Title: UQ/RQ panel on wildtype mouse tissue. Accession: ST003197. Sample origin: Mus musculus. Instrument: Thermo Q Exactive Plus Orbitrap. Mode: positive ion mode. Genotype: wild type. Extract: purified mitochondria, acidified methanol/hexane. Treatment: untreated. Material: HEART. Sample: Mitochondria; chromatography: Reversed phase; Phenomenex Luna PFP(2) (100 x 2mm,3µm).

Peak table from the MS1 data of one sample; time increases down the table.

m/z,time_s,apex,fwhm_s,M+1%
781.584,247,3.5e4,4,-
682.496,247,2.5e4,14,-
623.461,247,1.7e4,10,-
877.660,247,1.7e4,10,-
662.407,247,1.5e4,5,-
804.612,247,3.2e4,6,-
654.539,247,3.1e4,4,-
694.544,247,3.0e4,9,-
778.212,247,3.0e4,4,-
879.495,247,2.8e4,7,-
604.394,247,2.7e4,9,-
908.536,247,2.3e4,7,-
622.442,247,1.9e4,12,-
864.648,247,1.8e4,7,-
774.597,248,5.2e4,5,-
646.476,248,2.2e4,5,-
647.469,248,1.9e4,7,-
637.476,248,1.8e4,10,-
948.708,248,1.6e4,4,-
609.483,248,1.5e4,7,-
838.643,248,5.5e4,6,-
714.547,248,3.8e4,9,-
610.509,248,3.2e4,7,-
710.495,248,2.5e4,8,-
618.424,248,2.5e4,7,-
682.572,248,1.7e4,3,-
840.128,248,1.6e4,6,-
805.596,248,1.5e4,7,-
670.512,249,4.2e4,4,-
714.537,249,3.6e4,9,-
876.667,249,3.6e4,20,-
846.635,249,3.2e4,7,-
708.270,249,2.7e4,10,-
795.441,249,2.7e4,2,-
607.481,249,1.9e4,5,-
858.502,249,1.8e4,4,-
964.720,249,1.8e4,9,-
713.441,249,1.6e4,7,-
655.475,249,1.5e4,7,-
666.004,249,1.4e4,10,-
958.698,249,1.4e4,4,-
832.634,250,4.7e4,17,-
920.706,250,3.3e4,8,-
868.145,250,3.3e4,10,-
854.582,250,3.0e4,17,-
775.587,250,2.7e4,7,-
631.466,250,2.2e4,6,-
738.521,250,1.8e4,3,-
827.617,250,1.6e4,4,-
922.709,250,1.6e4,5,-
687.551,250,4.5e4,10,-
897.157,250,1.9e4,6,-
828.629,250,1.7e4,4,-
638.552,251,6.3e4,9,34
610.500,251,4.1e4,7,-
715.542,251,3.4e4,7,-
696.519,251,3.2e4,4,-
740.548,251,3.0e4,13,64
721.553,251,2.4e4,6,-
895.703,251,2.1e4,9,-
666.550,251,2.0e4,4,63
683.518,251,1.9e4,3,-
905.673,251,1.6e4,9,-
637.383,251,1.5e4,4,-
709.503,252,6.1e4,15,-
744.584,252,5.8e4,9,69
619.962,252,5.7e4,11,26
723.047,252,5.6e4,14,-
665.008,252,5.1e4,12,-
781.088,252,4.7e4,12,65
796.639,252,4.6e4,8,-
839.126,252,3.6e4,10,-
731.567,252,3.5e4,7,-
608.477,252,3.2e4,9,-
840.638,252,3.1e4,4,-
703.529,252,3.1e4,6,-
705.511,252,3.1e4,4,-
789.606,252,2.8e4,2,-
643.358,252,2.8e4,3,-
737.550,252,2.7e4,9,-
664.005,252,1.7e4,10,-
606.475,252,6.2e4,9,65
698.530,252,4.6e4,10,-
697.509,252,2.8e4,6,-
679.007,252,2.4e4,10,-
632.636,252,2.2e4,10,-
916.651,252,1.6e4,7,-
616.468,253,5.6e4,28,-
649.494,253,5.0e4,10,-
742.569,253,4.6e4,9,67
701.552,253,4.2e4,18,-
633.992,253,3.7e4,11,-
904.697,253,3.5e4,9,-
860.662,253,3.4e4,11,-
743.560,253,3.2e4,13,-
926.668,253,2.9e4,7,-
671.507,253,2.7e4,13,-
968.679,253,2.4e4,9,-
753.624,253,2.4e4,5,-
693.024,253,2.0e4,15,-
685.557,253,1.8e4,4,-
694.028,253,5.6e4,12,-
752.074,253,5.3e4,4,-
643.525,253,5.3e4,14,-
788.620,253,5.0e4,10,-
810.109,253,4.3e4,14,-
692.533,253,4.2e4,4,-
830.623,253,3.6e4,7,81
733.561,253,3.0e4,14,-
718.550,253,3.0e4,7,-
757.582,253,2.7e4,7,-
939.503,253,2.3e4,5,-
918.688,253,2.2e4,14,-
751.064,253,1.9e4,15,-
921.732,253,1.9e4,4,-
890.635,253,1.8e4,8,-
795.461,253,1.6e4,3,-
959.686,253,1.5e4,7,-
838.633,254,6.1e4,10,-
851.626,254,5.3e4,12,-
810.588,254,4.5e4,4,-
746.573,254,3.5e4,6,-
669.408,254,3.4e4,9,-
729.552,254,3.2e4,7,-
956.730,254,3.0e4,8,79
622.538,254,3.0e4,6,-
802.602,254,2.9e4,12,-
817.613,254,2.8e4,18,-
618.477,254,2.7e4,7,-
845.627,254,2.7e4,7,-
796.517,254,2.7e4,2,-
829.617,254,2.6e4,4,-
653.338,254,2.4e4,6,-
604.971,254,2.3e4,13,-
948.714,254,2.2e4,7,-
989.708,254,2.0e4,6,81
952.715,254,2.0e4,4,-
649.987,254,1.8e4,7,-
988.691,254,1.7e4,6,-
639.360,254,1.6e4,18,-
699.407,254,1.6e4,9,-
730.408,255,6.1e4,7,-
772.618,255,5.6e4,18,-
852.631,255,5.0e4,9,-
909.682,255,4.3e4,7,-
881.296,255,3.6e4,9,126
729.561,255,3.6e4,13,-
781.615,255,3.6e4,6,-
925.661,255,3.5e4,10,-
626.489,255,3.5e4,7,-
956.737,255,3.4e4,7,71
835.592,255,3.4e4,6,-
775.582,255,3.3e4,6,-
882.656,255,3.3e4,9,-
818.452,255,3.3e4,8,-
608.488,255,3.2e4,4,-
837.615,255,3.2e4,14,-
894.701,255,3.0e4,4,-
683.395,255,3.0e4,2,-
762.573,255,2.9e4,7,-
969.679,255,2.9e4,6,-
812.645,255,2.7e4,7,-
946.707,255,2.7e4,5,-
863.638,255,2.4e4,11,-
797.534,255,2.4e4,15,-
897.169,255,2.2e4,11,-
811.542,255,2.2e4,8,-
984.733,255,2.0e4,5,-
861.648,255,2.0e4,16,-
611.514,255,1.9e4,7,-
983.723,255,1.8e4,7,-
932.676,255,1.7e4,7,-
780.083,255,1.7e4,15,-
926.188,255,1.6e4,8,-
666.450,255,1.5e4,9,-
945.685,255,1.5e4,7,-
730.540,255,5.0e4,3,-
816.643,255,4.6e4,14,-
675.521,255,4.6e4,7,-
750.565,255,4.0e4,4,-
776.585,255,3.8e4,17,-
862.651,255,2.2e4,20,-
722.038,255,2.1e4,10,-
930.675,255,2.0e4,6,-
919.698,255,1.8e4,9,-
853.598,255,1.6e4,4,-
973.719,255,1.5e4,5,-
738.492,256,4.6e4,2,-
879.283,256,3.7e4,10,51
869.707,256,2.5e4,4,-
972.730,256,2.3e4,5,-
797.642,256,2.2e4,7,-
713.057,256,1.4e4,14,-
672.404,256,1.4e4,3,-
640.547,257,5.4e4,14,-
617.470,257,4.0e4,18,-
654.551,257,3.7e4,6,-
792.558,257,3.5e4,8,-
708.272,257,3.2e4,17,-
845.638,257,2.8e4,9,-
804.603,257,2.7e4,6,-
881.130,257,2.5e4,8,-
798.633,257,2.5e4,2,-
874.648,257,2.2e4,5,-
929.683,257,1.9e4,7,-
769.615,257,1.8e4,4,-
823.619,257,4.3e4,3,-
852.122,257,3.9e4,10,-
652.550,257,3.9e4,6,-
626.500,257,3.7e4,9,-
715.551,257,3.2e4,10,-
844.625,257,3.0e4,11,-
848.646,257,2.9e4,28,-
789.616,257,2.9e4,12,-
839.136,257,2.7e4,4,-
752.624,257,2.7e4,4,-
724.618,257,2.1e4,4,-
697.510,257,2.0e4,3,-
824.104,257,1.6e4,12,-
637.544,257,1.4e4,6,-
824.653,258,5.2e4,7,-
657.516,258,4.7e4,10,-
655.378,258,4.5e4,5,28
622.548,258,3.8e4,13,-
630.619,258,3.4e4,23,-
680.581,258,2.9e4,8,-
668.540,258,2.8e4,5,-
859.643,258,2.8e4,12,-
885.687,258,2.7e4,6,-
883.682,258,2.5e4,9,-
904.681,258,2.4e4,4,-
724.492,258,2.4e4,5,-
911.693,258,2.2e4,4,-
768.642,258,2.2e4,4,-
910.169,258,1.9e4,8,-
601.476,258,6.1e4,14,-
935.622,258,4.1e4,5,-
746.566,258,3.7e4,9,-
896.701,258,3.6e4,10,-
660.510,258,3.5e4,4,-
818.607,258,3.1e4,13,-
770.613,258,3.1e4,9,-
615.589,258,2.8e4,16,-
713.564,258,2.7e4,5,-
861.502,258,2.7e4,8,-
627.499,258,2.7e4,6,-
882.664,258,2.7e4,5,-
605.404,258,2.5e4,11,-
917.682,258,2.4e4,4,-
946.724,258,2.3e4,16,-
953.718,258,1.9e4,12,89
787.464,258,1.9e4,10,-
862.635,258,1.9e4,4,-
698.028,258,1.6e4,4,-
621.437,259,6.0e4,16,-
694.601,259,4.6e4,5,-
652.557,259,4.2e4,9,-
624.549,259,3.8e4,9,40
843.628,259,3.3e4,4,-
757.598,259,3.2e4,7,-
707.482,259,3.0e4,7,-
688.403,259,2.7e4,4,-
959.712,259,1.9e4,6,-
937.702,259,1.8e4,4,-
608.544,260,6.2e4,3,-
753.496,260,4.2e4,9,-
618.486,260,3.7e4,8,-
773.593,260,3.4e4,18,-
874.635,260,2.9e4,14,-
863.625,260,2.0e4,10,-
939.712,260,2.0e4,6,-
961.686,260,1.8e4,9,-
980.741,260,1.7e4,4,-
637.550,260,1.6e4,3,-
709.262,260,1.5e4,34,-
643.530,260,5.4e4,12,-
704.515,260,5.2e4,10,60
645.502,260,5.2e4,29,-
663.013,260,5.1e4,11,-
615.481,260,4.1e4,9,-
799.609,260,3.7e4,6,-
635.456,260,3.7e4,7,-
650.556,260,3.7e4,4,-
756.592,260,3.5e4,7,-
831.628,260,3.2e4,11,-
912.710,260,3.1e4,18,-
610.513,260,2.6e4,7,-
649.532,260,2.6e4,4,-
854.696,260,2.1e4,9,-
847.621,260,2.0e4,7,-
929.695,260,1.9e4,4,-
942.715,260,1.8e4,6,-
888.669,260,1.8e4,3,-
626.391,260,1.6e4,7,-
975.725,260,1.6e4,7,97
717.551,261,5.0e4,7,54
829.616,261,4.0e4,7,-
602.447,261,3.7e4,10,-
610.525,261,2.6e4,8,-
825.667,261,2.5e4,14,-
809.106,261,2.1e4,14,-
974.728,261,1.5e4,10,-
611.358,261,5.7e4,5,-
779.094,261,4.9e4,9,-
731.549,261,4.5e4,6,-
659.520,261,4.5e4,6,-
723.503,261,3.4e4,6,-
737.489,261,3.4e4,10,-
791.543,261,3.3e4,14,-
873.643,261,3.0e4,14,-
927.727,261,2.1e4,4,-
797.644,261,1.7e4,4,-
965.722,261,1.7e4,6,-
651.548,261,1.6e4,12,-
613.613,262,6.0e4,14,-
754.512,262,5.7e4,3,-
896.717,262,5.1e4,4,-
796.541,262,4.4e4,15,-
761.571,262,3.7e4,4,-
715.560,262,3.3e4,6,-
818.476,262,3.3e4,5,-
904.661,262,3.2e4,4,63
687.388,262,3.2e4,5,-
692.563,262,2.6e4,3,-
736.505,262,2.4e4,4,-
919.731,262,2.4e4,6,-
606.537,262,2.3e4,10,-
918.701,262,2.1e4,9,-
668.599,262,1.9e4,6,-
945.704,262,1.8e4,8,-
947.723,262,1.7e4,4,-
608.399,262,1.6e4,5,-
988.695,262,1.5e4,3,-
713.445,263,5.1e4,3,-
702.541,263,4.1e4,9,-
756.610,263,3.1e4,7,-
902.684,263,3.1e4,12,-
675.518,263,2.9e4,5,-
820.601,263,2.4e4,5,-
907.643,263,2.2e4,7,-
946.739,263,2.1e4,6,-
932.690,263,2.1e4,10,-
901.671,263,1.9e4,6,-
621.536,263,1.9e4,8,-
849.629,263,1.8e4,30,-
612.171,263,1.7e4,4,-
943.720,263,1.7e4,4,-
721.580,263,1.5e4,6,-
684.544,263,5.6e4,6,-
615.487,263,4.5e4,7,-
733.420,263,3.9e4,2,-
852.679,263,3.6e4,4,-
670.527,263,3.4e4,15,-
630.498,263,3.2e4,2,-
664.565,263,3.1e4,4,-
936.721,263,2.6e4,6,-
743.072,263,2.5e4,7,-
710.611,263,2.3e4,4,-
840.562,263,2.0e4,10,-
767.647,263,1.6e4,8,-
733.554,264,5.1e4,9,69
731.561,264,3.9e4,4,-
775.581,264,3.8e4,7,-
605.527,264,1.9e4,9,-
895.175,264,1.7e4,4,-
926.758,264,2.5e4,6,-
763.558,264,2.0e4,7,-
810.672,265,3.8e4,10,-
815.625,265,3.6e4,5,-
872.644,265,1.9e4,10,-
659.530,266,5.2e4,2,-
683.543,266,4.5e4,3,-
844.639,266,3.3e4,5,-
713.564,266,3.2e4,5,-
776.568,266,3.0e4,5,-
696.597,266,2.9e4,6,-
695.610,266,2.9e4,6,-
866.151,266,2.8e4,7,-
952.750,266,2.8e4,5,-
892.676,266,2.7e4,10,-
951.696,266,2.6e4,10,-
861.498,266,2.6e4,6,-
699.045,266,2.5e4,6,-
868.702,266,2.5e4,3,-
734.064,266,2.0e4,5,-
631.311,266,2.0e4,6,-
973.742,266,1.9e4,6,81
942.730,266,1.7e4,8,-
651.581,266,1.6e4,5,-
955.735,266,1.5e4,6,-
783.659,266,1.5e4,3,-
739.491,266,4.9e4,3,-
896.731,266,4.4e4,2,-
882.727,266,4.0e4,7,-
676.525,266,4.0e4,6,67
652.567,266,3.9e4,6,-
745.579,266,3.3e4,6,-
632.645,266,3.2e4,10,-
810.541,266,3.1e4,4,-
869.707,266,2.8e4,6,-
